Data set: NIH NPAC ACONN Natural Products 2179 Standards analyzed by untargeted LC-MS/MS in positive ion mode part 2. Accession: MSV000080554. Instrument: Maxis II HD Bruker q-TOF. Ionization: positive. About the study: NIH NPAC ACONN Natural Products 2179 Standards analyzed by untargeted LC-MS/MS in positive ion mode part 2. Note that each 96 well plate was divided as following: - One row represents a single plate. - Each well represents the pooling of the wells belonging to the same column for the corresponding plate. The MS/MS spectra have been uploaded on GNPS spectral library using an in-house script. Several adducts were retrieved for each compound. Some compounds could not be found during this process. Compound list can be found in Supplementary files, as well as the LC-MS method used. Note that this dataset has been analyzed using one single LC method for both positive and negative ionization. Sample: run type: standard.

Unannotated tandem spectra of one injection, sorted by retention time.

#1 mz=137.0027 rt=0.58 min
77.989 : 144, 86.001 : 427, 86.972 : 90, 86.993 : 725, 95.009 : 999, 95.998 : 882, 104.014 : 931, 108.018 : 131, 116.004 : 194, 125.010 : 145

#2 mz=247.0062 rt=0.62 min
125.000 : 304, 140.998 : 182, 143.011 : 774, 143.984 : 630, 159.007 : 999, 168.918 : 254, 168.992 : 447, 171.906 : 323, 186.927 : 447, 187.002 : 976

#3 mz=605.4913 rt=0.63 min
137.923 : 147, 152.946 : 535, 155.934 : 155, 170.958 : 999, 188.969 : 219, 247.936 : 91, 545.489 : 649, 545.981 : 160, 546.483 : 91, 575.488 : 151

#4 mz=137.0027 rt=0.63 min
77.986 : 276, 78.988 : 104, 86.003 : 320, 86.993 : 654, 87.995 : 105, 95.009 : 999, 95.997 : 455, 104.014 : 545, 116.004 : 119, 125.012 : 90

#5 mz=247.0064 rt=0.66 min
124.999 : 209, 140.996 : 346, 143.013 : 515, 143.984 : 460, 153.895 : 202, 159.007 : 999, 168.992 : 270, 171.903 : 230, 186.928 : 287, 187.002 : 836

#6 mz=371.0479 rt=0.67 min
136.931 : 269, 148.989 : 224, 158.975 : 328, 172.954 : 406, 190.961 : 762, 232.956 : 367, 234.990 : 999, 250.964 : 232, 293.034 : 911, 294.958 : 608

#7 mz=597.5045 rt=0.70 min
136.975 : 95, 185.950 : 133, 507.498 : 94, 519.495 : 331, 528.499 : 999, 529.003 : 276, 529.495 : 171, 537.503 : 193, 545.486 : 105, 545.960 : 101

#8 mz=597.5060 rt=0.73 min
247.936 : 155, 395.484 : 127, 418.413 : 110, 498.495 : 96, 507.501 : 128, 519.490 : 458, 528.497 : 999, 537.496 : 229, 545.984 : 116, 565.968 : 113

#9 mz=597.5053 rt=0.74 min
95.011 : 87, 136.977 : 154, 170.957 : 117, 246.924 : 81, 519.489 : 305, 528.500 : 999, 528.997 : 198, 529.496 : 175, 537.508 : 174, 545.482 : 97

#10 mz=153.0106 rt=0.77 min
78.996 : 475, 88.992 : 237, 97.007 : 999, 101.014 : 306, 109.011 : 207, 110.019 : 303, 122.970 : 238, 123.010 : 302, 140.980 : 260, 141.014 : 225

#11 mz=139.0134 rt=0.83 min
78.996 : 256, 79.985 : 55, 88.991 : 52, 95.011 : 43, 97.008 : 999, 104.962 : 66, 108.991 : 65, 118.016 : 51, 122.971 : 51, 123.977 : 106

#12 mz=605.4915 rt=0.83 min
137.923 : 98, 152.948 : 465, 155.935 : 160, 170.958 : 942, 188.967 : 166, 545.490 : 999, 545.993 : 185, 565.963 : 103, 566.488 : 125, 575.490 : 218

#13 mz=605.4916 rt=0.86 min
150.952 : 108, 152.947 : 409, 155.934 : 247, 170.958 : 999, 188.967 : 122, 247.934 : 127, 321.933 : 102, 545.490 : 677, 545.991 : 193, 575.488 : 119

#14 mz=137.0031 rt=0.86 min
77.958 : 110, 77.987 : 401, 86.004 : 300, 86.993 : 731, 95.010 : 886, 95.999 : 999, 102.952 : 98, 104.015 : 506, 108.008 : 79, 116.006 : 145

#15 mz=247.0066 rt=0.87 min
90.903 : 199, 125.002 : 251, 143.012 : 587, 143.984 : 299, 153.894 : 191, 159.008 : 999, 168.991 : 386, 171.903 : 217, 186.929 : 568, 187.002 : 804

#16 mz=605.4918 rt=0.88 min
152.947 : 430, 155.933 : 210, 170.958 : 999, 188.970 : 118, 321.929 : 86, 545.488 : 886, 545.993 : 155, 546.485 : 89, 575.493 : 143, 575.989 : 87

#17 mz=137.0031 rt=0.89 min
72.985 : 78, 77.988 : 429, 86.003 : 109, 86.993 : 587, 95.009 : 645, 95.998 : 999, 97.001 : 93, 104.014 : 347, 107.990 : 110, 116.006 : 257

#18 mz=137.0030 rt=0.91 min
77.986 : 149, 86.004 : 328, 86.992 : 706, 87.999 : 103, 95.009 : 999, 95.999 : 963, 97.002 : 120, 104.013 : 604, 116.007 : 278, 118.947 : 89

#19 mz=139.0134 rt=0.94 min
78.995 : 269, 79.021 : 80, 88.992 : 118, 95.011 : 43, 97.007 : 999, 99.009 : 77, 100.001 : 42, 104.959 : 140, 108.991 : 59, 122.968 : 154

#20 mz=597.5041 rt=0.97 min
136.974 : 148, 170.960 : 116, 172.999 : 116, 175.989 : 103, 451.496 : 90, 498.497 : 131, 528.498 : 999, 529.001 : 295, 537.505 : 139, 565.966 : 132

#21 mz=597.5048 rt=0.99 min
152.949 : 116, 154.986 : 164, 170.957 : 93, 507.503 : 224, 519.490 : 303, 528.501 : 999, 528.997 : 225, 545.486 : 100, 545.966 : 116, 566.956 : 93

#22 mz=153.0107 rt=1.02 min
78.995 : 247, 79.022 : 113, 90.980 : 141, 97.008 : 999, 101.013 : 178, 104.994 : 205, 110.019 : 160, 140.981 : 237, 141.016 : 220, 141.991 : 158

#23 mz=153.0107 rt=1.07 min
78.997 : 462, 97.007 : 999, 104.996 : 88, 109.013 : 168, 110.020 : 141, 118.015 : 259, 122.970 : 145, 140.979 : 340, 141.017 : 221, 141.991 : 79

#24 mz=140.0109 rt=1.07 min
78.997 : 638, 79.023 : 204, 80.995 : 223, 97.008 : 999, 99.001 : 417, 108.992 : 91, 109.993 : 210, 122.018 : 109, 132.891 : 119, 140.009 : 135

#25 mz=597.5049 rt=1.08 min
136.974 : 180, 170.959 : 108, 172.998 : 152, 451.497 : 158, 519.483 : 266, 528.495 : 999, 528.999 : 243, 537.511 : 127, 545.948 : 164, 565.973 : 127

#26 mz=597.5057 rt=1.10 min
95.010 : 105, 154.984 : 140, 172.994 : 79, 321.934 : 82, 519.488 : 275, 528.498 : 999, 528.998 : 261, 537.491 : 83, 545.480 : 88, 545.942 : 84

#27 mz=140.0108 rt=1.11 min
78.995 : 409, 97.007 : 915, 99.002 : 999, 101.995 : 124, 109.976 : 105, 110.008 : 116, 118.014 : 133, 120.986 : 89, 122.995 : 93, 124.966 : 215

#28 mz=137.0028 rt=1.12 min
77.987 : 173, 78.988 : 119, 86.003 : 241, 86.993 : 368, 95.009 : 911, 95.998 : 999, 103.891 : 126, 104.014 : 474, 108.010 : 232, 116.004 : 422

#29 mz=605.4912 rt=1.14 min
152.947 : 391, 155.935 : 200, 170.958 : 999, 173.946 : 93, 188.968 : 112, 545.489 : 658, 545.992 : 155, 546.490 : 89, 566.491 : 75, 575.481 : 89

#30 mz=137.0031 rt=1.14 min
77.987 : 460, 78.991 : 138, 86.004 : 743, 86.994 : 999, 87.927 : 185, 88.001 : 153, 95.008 : 970, 95.996 : 690, 104.015 : 788, 116.006 : 297

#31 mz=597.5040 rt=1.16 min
136.971 : 90, 170.958 : 95, 451.497 : 128, 498.489 : 88, 519.491 : 169, 528.496 : 999, 529.003 : 200, 537.504 : 115, 545.493 : 80, 565.964 : 93

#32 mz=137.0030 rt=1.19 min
77.927 : 79, 77.988 : 112, 86.001 : 184, 86.993 : 770, 87.930 : 78, 95.009 : 999, 95.997 : 273, 97.005 : 148, 104.015 : 372, 116.005 : 93

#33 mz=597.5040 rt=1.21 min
95.011 : 81, 154.986 : 128, 451.499 : 127, 519.496 : 121, 519.735 : 79, 528.497 : 999, 529.004 : 181, 537.503 : 145, 545.487 : 99, 565.972 : 175

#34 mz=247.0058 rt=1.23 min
125.004 : 166, 140.996 : 170, 143.013 : 445, 143.984 : 339, 159.007 : 999, 168.916 : 305, 168.991 : 255, 171.905 : 213, 186.929 : 571, 187.002 : 603

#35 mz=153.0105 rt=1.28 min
78.997 : 394, 97.008 : 999, 101.012 : 148, 104.995 : 238, 109.013 : 158, 110.020 : 265, 123.006 : 203, 140.981 : 390, 141.016 : 103, 141.986 : 196

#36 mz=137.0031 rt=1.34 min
76.996 : 103, 77.987 : 130, 86.992 : 867, 87.929 : 91, 95.009 : 999, 95.998 : 900, 104.013 : 492, 107.000 : 134, 116.005 : 243, 125.011 : 90

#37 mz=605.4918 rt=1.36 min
137.923 : 108, 152.946 : 339, 155.934 : 219, 170.958 : 999, 188.968 : 215, 536.481 : 112, 545.489 : 933, 545.987 : 336, 565.970 : 104, 575.495 : 296

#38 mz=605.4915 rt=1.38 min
152.947 : 669, 155.935 : 321, 170.958 : 999, 173.946 : 127, 188.966 : 187, 536.485 : 115, 545.489 : 916, 545.988 : 179, 546.492 : 202, 575.486 : 211

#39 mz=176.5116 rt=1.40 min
76.999 : 50, 86.004 : 347, 86.993 : 104, 95.009 : 999, 96.003 : 165, 104.014 : 439, 116.006 : 361, 117.001 : 38, 125.012 : 169, 146.007 : 139

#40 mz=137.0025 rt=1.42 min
77.988 : 501, 86.004 : 326, 86.992 : 603, 94.987 : 87, 95.008 : 999, 95.998 : 677, 97.006 : 193, 99.004 : 100, 104.014 : 331, 104.989 : 75

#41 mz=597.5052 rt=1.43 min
136.978 : 105, 170.959 : 148, 442.486 : 112, 507.507 : 112, 519.491 : 299, 528.498 : 999, 528.996 : 120, 529.495 : 175, 537.503 : 213, 565.961 : 110

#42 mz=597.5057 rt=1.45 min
152.947 : 161, 154.984 : 222, 170.959 : 280, 507.499 : 276, 519.493 : 534, 520.001 : 180, 528.499 : 999, 529.497 : 186, 537.504 : 335, 545.952 : 160

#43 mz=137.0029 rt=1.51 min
77.987 : 561, 86.005 : 290, 86.992 : 999, 95.008 : 645, 95.998 : 998, 97.008 : 70, 99.005 : 73, 103.975 : 111, 104.014 : 524, 116.009 : 186

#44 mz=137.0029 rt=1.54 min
74.016 : 180, 77.988 : 601, 86.003 : 429, 86.993 : 739, 95.008 : 999, 95.997 : 774, 100.004 : 108, 104.014 : 383, 120.965 : 145, 125.000 : 104

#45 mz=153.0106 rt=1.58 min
78.996 : 374, 97.007 : 999, 101.014 : 244, 104.995 : 385, 108.989 : 282, 110.018 : 185, 118.016 : 197, 123.008 : 223, 139.000 : 141, 141.017 : 295

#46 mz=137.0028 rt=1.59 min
77.988 : 311, 86.003 : 250, 86.994 : 999, 95.008 : 536, 95.998 : 559, 97.003 : 106, 104.012 : 323, 108.012 : 86, 109.988 : 93, 125.007 : 100

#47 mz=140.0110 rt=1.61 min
78.995 : 330, 80.991 : 205, 82.039 : 105, 88.975 : 195, 97.008 : 999, 99.003 : 512, 104.959 : 98, 108.989 : 110, 124.961 : 169, 131.994 : 98

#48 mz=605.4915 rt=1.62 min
123.990 : 91, 152.949 : 442, 155.935 : 245, 170.957 : 999, 188.969 : 178, 247.929 : 126, 545.488 : 922, 545.985 : 337, 565.967 : 112, 575.493 : 128

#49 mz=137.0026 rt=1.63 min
76.997 : 79, 77.988 : 199, 86.004 : 178, 86.992 : 775, 95.009 : 999, 95.998 : 653, 97.003 : 159, 104.016 : 392, 106.987 : 59, 116.006 : 117

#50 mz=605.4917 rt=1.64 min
152.947 : 414, 155.934 : 116, 170.957 : 999, 188.969 : 197, 247.934 : 150, 545.488 : 843, 545.992 : 284, 546.483 : 95, 566.489 : 110, 575.482 : 153

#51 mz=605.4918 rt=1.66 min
137.924 : 108, 152.947 : 420, 155.935 : 200, 170.958 : 999, 173.945 : 102, 188.968 : 181, 536.485 : 117, 545.488 : 674, 545.985 : 215, 575.491 : 145

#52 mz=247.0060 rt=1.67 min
125.001 : 245, 140.995 : 235, 143.012 : 586, 143.982 : 485, 153.895 : 249, 159.007 : 999, 168.993 : 260, 171.905 : 315, 186.927 : 686, 187.003 : 860

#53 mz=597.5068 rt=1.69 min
136.972 : 87, 154.984 : 108, 170.958 : 95, 451.497 : 144, 507.503 : 132, 519.493 : 352, 528.498 : 999, 528.996 : 206, 537.502 : 262, 545.495 : 101

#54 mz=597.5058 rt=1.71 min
136.975 : 111, 451.494 : 143, 453.956 : 93, 498.497 : 118, 507.508 : 150, 519.489 : 88, 519.996 : 95, 528.498 : 999, 529.004 : 171, 529.503 : 154

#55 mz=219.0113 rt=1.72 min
99.007 : 124, 107.959 : 56, 140.995 : 132, 143.933 : 86, 143.982 : 609, 157.013 : 117, 158.956 : 201, 159.007 : 999, 161.012 : 100, 219.015 : 157

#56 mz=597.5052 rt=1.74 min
154.987 : 131, 170.956 : 85, 172.995 : 80, 321.936 : 76, 519.494 : 263, 528.497 : 999, 528.995 : 125, 529.497 : 84, 537.507 : 153, 565.960 : 109

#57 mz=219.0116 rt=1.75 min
97.008 : 131, 99.000 : 126, 122.985 : 61, 125.974 : 97, 140.997 : 334, 143.985 : 604, 158.952 : 106, 159.008 : 999, 200.998 : 62, 219.009 : 332

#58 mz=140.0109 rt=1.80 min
72.970 : 137, 78.998 : 215, 80.992 : 513, 88.995 : 320, 97.007 : 999, 99.003 : 608, 106.958 : 129, 116.974 : 124, 124.965 : 243, 126.996 : 168

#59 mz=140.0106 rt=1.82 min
77.992 : 82, 79.992 : 85, 95.000 : 103, 97.007 : 999, 99.001 : 312, 110.008 : 298, 124.965 : 200, 125.030 : 91, 126.968 : 162, 127.973 : 113

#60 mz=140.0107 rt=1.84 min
78.996 : 295, 79.021 : 112, 97.007 : 972, 99.005 : 999, 101.997 : 123, 109.978 : 103, 110.990 : 122, 122.969 : 225, 124.965 : 475, 127.958 : 166

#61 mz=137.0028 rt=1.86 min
77.003 : 81, 77.988 : 183, 86.002 : 190, 86.993 : 954, 95.009 : 999, 95.998 : 897, 97.010 : 107, 104.014 : 571, 116.007 : 190, 125.010 : 152

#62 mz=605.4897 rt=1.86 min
152.947 : 496, 155.935 : 223, 170.958 : 999, 188.968 : 193, 247.933 : 109, 536.483 : 109, 545.493 : 799, 545.992 : 202, 566.489 : 115, 575.489 : 201

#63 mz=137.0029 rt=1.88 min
76.999 : 108, 77.987 : 528, 78.993 : 142, 86.003 : 480, 86.993 : 882, 95.008 : 999, 95.998 : 825, 97.010 : 86, 104.013 : 534, 116.003 : 115

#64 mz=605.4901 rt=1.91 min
137.924 : 114, 152.948 : 564, 155.936 : 201, 170.957 : 999, 188.969 : 310, 536.482 : 109, 545.488 : 998, 545.988 : 205, 546.483 : 131, 575.497 : 279

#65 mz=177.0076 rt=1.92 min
86.003 : 270, 86.994 : 147, 95.009 : 999, 96.005 : 256, 97.004 : 70, 104.014 : 440, 105.012 : 100, 116.006 : 224, 117.004 : 109, 125.010 : 74

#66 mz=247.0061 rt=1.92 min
143.009 : 392, 143.982 : 485, 153.895 : 462, 159.007 : 999, 168.919 : 377, 168.991 : 323, 171.904 : 504, 186.927 : 958, 187.003 : 868, 189.914 : 188

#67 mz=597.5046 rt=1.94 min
154.989 : 105, 395.486 : 91, 451.493 : 151, 453.961 : 58, 507.500 : 116, 519.492 : 229, 528.498 : 999, 528.997 : 294, 537.507 : 158, 565.963 : 71

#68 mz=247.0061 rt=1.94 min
125.002 : 341, 143.012 : 552, 143.985 : 483, 153.894 : 297, 159.007 : 999, 168.919 : 419, 168.991 : 448, 171.903 : 381, 186.927 : 919, 187.003 : 680

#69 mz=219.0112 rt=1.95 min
97.008 : 61, 108.989 : 73, 140.999 : 73, 143.983 : 303, 145.985 : 49, 158.954 : 141, 159.006 : 999, 176.996 : 41, 201.000 : 68, 219.010 : 51

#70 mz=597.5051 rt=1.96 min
136.975 : 107, 154.986 : 86, 172.995 : 111, 451.501 : 181, 507.498 : 136, 519.492 : 194, 528.497 : 999, 528.998 : 239, 537.495 : 96, 565.961 : 81

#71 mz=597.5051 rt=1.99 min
95.009 : 99, 154.983 : 171, 451.491 : 142, 453.949 : 96, 519.495 : 373, 519.996 : 144, 528.499 : 999, 529.000 : 228, 537.503 : 205, 565.969 : 118

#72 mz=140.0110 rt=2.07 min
78.996 : 279, 80.992 : 165, 88.990 : 275, 91.976 : 84, 97.005 : 999, 99.001 : 606, 101.994 : 163, 122.969 : 109, 124.970 : 211, 125.004 : 72

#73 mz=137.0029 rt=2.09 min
77.001 : 105, 77.988 : 444, 86.004 : 404, 86.991 : 603, 87.996 : 224, 95.009 : 773, 95.999 : 999, 97.004 : 153, 104.014 : 420, 116.008 : 140

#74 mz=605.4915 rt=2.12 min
137.926 : 92, 152.948 : 318, 155.934 : 102, 170.958 : 999, 188.966 : 171, 536.484 : 160, 545.488 : 988, 545.988 : 245, 565.968 : 146, 575.495 : 166

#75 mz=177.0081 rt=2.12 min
86.004 : 201, 86.995 : 151, 95.009 : 999, 96.006 : 230, 104.014 : 493, 105.013 : 122, 108.994 : 81, 116.005 : 229, 117.003 : 170, 147.004 : 82

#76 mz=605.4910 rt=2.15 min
137.924 : 187, 152.948 : 587, 155.934 : 208, 170.958 : 999, 188.967 : 159, 536.482 : 122, 545.488 : 810, 545.989 : 312, 565.970 : 137, 575.489 : 207

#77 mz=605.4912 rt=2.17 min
152.947 : 487, 155.934 : 169, 168.963 : 123, 170.958 : 999, 173.946 : 105, 247.933 : 129, 536.483 : 109, 545.488 : 942, 545.989 : 172, 575.489 : 244

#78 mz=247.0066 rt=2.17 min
125.001 : 149, 143.012 : 403, 143.983 : 271, 153.894 : 284, 159.007 : 999, 168.917 : 196, 168.992 : 156, 171.904 : 353, 186.930 : 752, 187.002 : 619

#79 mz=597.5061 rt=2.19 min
136.974 : 196, 154.987 : 158, 172.992 : 102, 498.494 : 123, 519.493 : 266, 528.500 : 999, 528.995 : 252, 529.485 : 112, 537.501 : 147, 565.965 : 114

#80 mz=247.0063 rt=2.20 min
90.903 : 142, 143.011 : 434, 143.982 : 261, 153.894 : 240, 159.007 : 999, 168.917 : 276, 168.992 : 372, 171.905 : 513, 186.928 : 528, 187.003 : 659

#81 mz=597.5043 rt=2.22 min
136.973 : 112, 154.986 : 105, 170.955 : 72, 451.497 : 110, 507.509 : 110, 519.494 : 133, 519.995 : 91, 528.497 : 999, 528.999 : 170, 537.497 : 155

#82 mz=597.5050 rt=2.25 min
154.985 : 103, 403.666 : 85, 472.492 : 88, 519.487 : 221, 528.498 : 999, 529.005 : 210, 529.489 : 153, 537.507 : 103, 545.951 : 90, 565.965 : 85

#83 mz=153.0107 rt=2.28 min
78.995 : 319, 79.019 : 130, 97.007 : 999, 101.013 : 284, 106.975 : 168, 109.010 : 151, 110.019 : 191, 123.010 : 233, 140.980 : 236, 141.015 : 184

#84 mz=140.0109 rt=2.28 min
78.962 : 206, 78.996 : 481, 79.016 : 210, 80.993 : 364, 95.999 : 551, 97.009 : 999, 99.002 : 955, 110.989 : 245, 124.966 : 378, 124.999 : 354

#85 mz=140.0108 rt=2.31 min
78.997 : 478, 79.023 : 478, 80.993 : 407, 97.007 : 999, 99.002 : 488, 101.005 : 134, 101.993 : 139, 106.955 : 136, 117.012 : 254, 124.964 : 234

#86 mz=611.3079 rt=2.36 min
91.053 : 835, 117.073 : 999, 131.086 : 732, 133.102 : 843, 135.082 : 737, 157.099 : 585, 161.097 : 630, 189.055 : 602, 199.111 : 681, 305.137 : 597

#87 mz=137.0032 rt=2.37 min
76.996 : 77, 77.988 : 251, 86.003 : 503, 86.993 : 907, 95.010 : 999, 95.998 : 620, 97.000 : 88, 102.955 : 87, 104.014 : 668, 116.005 : 314

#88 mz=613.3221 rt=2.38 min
79.053 : 701, 93.069 : 999, 105.069 : 937, 119.085 : 700, 133.102 : 991, 143.084 : 599, 173.097 : 635, 201.126 : 599, 271.132 : 944, 523.273 : 703

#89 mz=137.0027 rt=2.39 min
76.998 : 52, 77.989 : 96, 79.021 : 127, 86.004 : 115, 86.992 : 624, 95.008 : 999, 95.998 : 465, 97.004 : 99, 104.013 : 154, 116.007 : 127

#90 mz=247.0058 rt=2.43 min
140.997 : 205, 143.010 : 444, 143.983 : 445, 153.894 : 307, 159.006 : 999, 168.918 : 329, 168.991 : 299, 171.905 : 469, 186.928 : 563, 187.003 : 567

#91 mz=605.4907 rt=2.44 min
123.990 : 88, 152.948 : 558, 155.933 : 313, 170.959 : 999, 188.970 : 234, 247.931 : 177, 527.477 : 110, 545.484 : 712, 545.983 : 197, 565.960 : 85

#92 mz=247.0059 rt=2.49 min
140.997 : 276, 143.012 : 512, 143.982 : 376, 159.008 : 999, 168.918 : 254, 168.994 : 396, 171.905 : 600, 186.929 : 801, 187.003 : 732, 189.914 : 236

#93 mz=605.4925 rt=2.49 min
152.947 : 426, 155.932 : 279, 168.962 : 115, 170.957 : 999, 188.967 : 134, 321.925 : 89, 545.489 : 417, 546.489 : 170, 565.950 : 142, 575.486 : 130

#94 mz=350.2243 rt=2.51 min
130.064 : 69, 143.087 : 57, 144.084 : 85, 150.129 : 77, 152.143 : 138, 170.097 : 87, 178.111 : 61, 291.188 : 119, 322.221 : 60, 350.224 : 999

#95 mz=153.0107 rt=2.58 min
78.996 : 579, 97.007 : 999, 101.014 : 409, 104.994 : 210, 108.989 : 176, 109.009 : 295, 110.020 : 229, 118.016 : 281, 123.007 : 239, 140.978 : 225

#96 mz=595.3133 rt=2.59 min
105.070 : 999, 107.086 : 700, 117.070 : 534, 121.063 : 487, 133.064 : 619, 135.082 : 520, 145.102 : 708, 159.117 : 516, 197.059 : 476, 201.127 : 517

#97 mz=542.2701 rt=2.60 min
162.129 : 27, 176.143 : 28, 188.144 : 21, 405.219 : 63, 419.234 : 62, 436.261 : 280, 437.264 : 61, 464.256 : 999, 465.260 : 228, 466.264 : 22

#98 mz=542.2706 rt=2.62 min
162.128 : 23, 176.145 : 36, 188.145 : 29, 405.219 : 40, 419.235 : 79, 436.261 : 270, 437.264 : 58, 464.256 : 999, 465.260 : 245

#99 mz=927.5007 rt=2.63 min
419.235 : 105, 420.241 : 30, 436.261 : 409, 437.266 : 78, 448.264 : 31, 464.256 : 999, 465.260 : 240, 466.260 : 43

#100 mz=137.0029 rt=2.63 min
77.985 : 291, 78.992 : 173, 86.003 : 379, 86.993 : 745, 87.997 : 125, 95.008 : 999, 95.998 : 910, 104.014 : 281, 116.006 : 239, 125.011 : 123

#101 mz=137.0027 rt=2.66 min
77.988 : 242, 86.002 : 240, 86.994 : 870, 87.929 : 154, 87.999 : 176, 95.008 : 999, 95.997 : 820, 104.013 : 588, 116.007 : 370, 120.962 : 102

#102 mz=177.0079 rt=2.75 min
86.003 : 223, 86.996 : 153, 95.009 : 999, 96.007 : 308, 97.004 : 109, 104.013 : 328, 105.012 : 93, 116.005 : 263, 117.003 : 160, 125.011 : 137

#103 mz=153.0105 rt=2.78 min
79.020 : 180, 97.008 : 999, 101.015 : 638, 109.012 : 236, 118.016 : 248, 122.978 : 179, 123.004 : 239, 140.981 : 470, 141.014 : 172, 141.990 : 173

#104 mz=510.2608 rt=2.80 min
163.099 : 393, 164.106 : 44, 165.117 : 70, 174.128 : 28, 179.118 : 35, 204.139 : 62, 391.166 : 38, 433.214 : 289, 434.219 : 183, 510.261 : 999

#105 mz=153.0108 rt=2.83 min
78.017 : 146, 78.998 : 641, 97.006 : 999, 99.914 : 132, 108.988 : 164, 109.011 : 272, 123.010 : 235, 137.931 : 150, 140.977 : 142, 141.016 : 320

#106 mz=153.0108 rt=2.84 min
74.934 : 194, 78.997 : 650, 97.006 : 999, 101.014 : 358, 104.994 : 395, 108.982 : 183, 118.016 : 352, 123.009 : 192, 140.979 : 308, 141.017 : 445

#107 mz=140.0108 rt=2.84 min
79.000 : 362, 88.986 : 189, 97.007 : 999, 99.004 : 835, 110.008 : 262, 117.014 : 392, 119.016 : 359, 124.966 : 689, 125.970 : 325, 131.995 : 164

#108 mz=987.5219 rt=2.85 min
147.105 : 235, 148.107 : 22, 149.120 : 40, 207.131 : 20, 417.216 : 178, 418.225 : 215, 419.237 : 93, 476.252 : 66, 494.267 : 999, 495.270 : 278

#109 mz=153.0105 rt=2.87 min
79.021 : 165, 97.007 : 999, 101.014 : 444, 104.996 : 332, 110.019 : 206, 118.018 : 430, 122.968 : 229, 123.007 : 313, 141.017 : 295, 141.985 : 290

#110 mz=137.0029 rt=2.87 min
77.990 : 249, 86.003 : 441, 86.993 : 667, 87.997 : 173, 95.009 : 999, 95.998 : 673, 96.998 : 120, 104.013 : 642, 116.005 : 196, 116.992 : 62

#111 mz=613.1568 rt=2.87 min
205.051 : 22, 219.065 : 49, 221.044 : 38, 229.050 : 999, 230.054 : 168, 247.061 : 60, 257.047 : 117, 258.051 : 23, 275.057 : 536, 276.059 : 85

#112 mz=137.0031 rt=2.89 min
77.987 : 167, 86.004 : 203, 86.993 : 607, 87.995 : 145, 95.009 : 999, 95.999 : 919, 97.001 : 159, 99.006 : 107, 104.013 : 501, 116.004 : 111

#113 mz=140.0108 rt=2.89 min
78.999 : 313, 86.004 : 404, 90.976 : 189, 97.005 : 750, 99.004 : 999, 101.993 : 209, 106.954 : 202, 108.011 : 300, 124.965 : 468, 125.006 : 291

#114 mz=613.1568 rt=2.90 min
81.034 : 37, 205.050 : 51, 219.031 : 47, 221.044 : 40, 229.050 : 999, 230.053 : 169, 247.062 : 39, 257.045 : 111, 275.056 : 412, 276.061 : 72

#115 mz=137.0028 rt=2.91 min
77.988 : 373, 86.003 : 357, 86.993 : 777, 95.009 : 999, 95.998 : 752, 97.005 : 146, 104.014 : 699, 108.012 : 100, 116.006 : 151, 125.010 : 118

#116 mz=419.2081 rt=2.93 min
113.059 : 189, 139.039 : 336, 154.064 : 232, 205.084 : 171, 217.084 : 174, 219.101 : 700, 261.111 : 508, 262.121 : 413, 357.178 : 154, 419.210 : 999

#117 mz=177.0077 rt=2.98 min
86.003 : 191, 86.995 : 171, 95.009 : 999, 96.003 : 264, 104.014 : 443, 105.014 : 139, 116.005 : 234, 117.005 : 110, 118.001 : 105, 125.011 : 91

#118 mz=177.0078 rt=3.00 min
86.003 : 260, 86.997 : 140, 95.009 : 999, 96.006 : 333, 97.001 : 114, 104.014 : 457, 105.012 : 124, 116.005 : 292, 117.002 : 166, 125.010 : 172
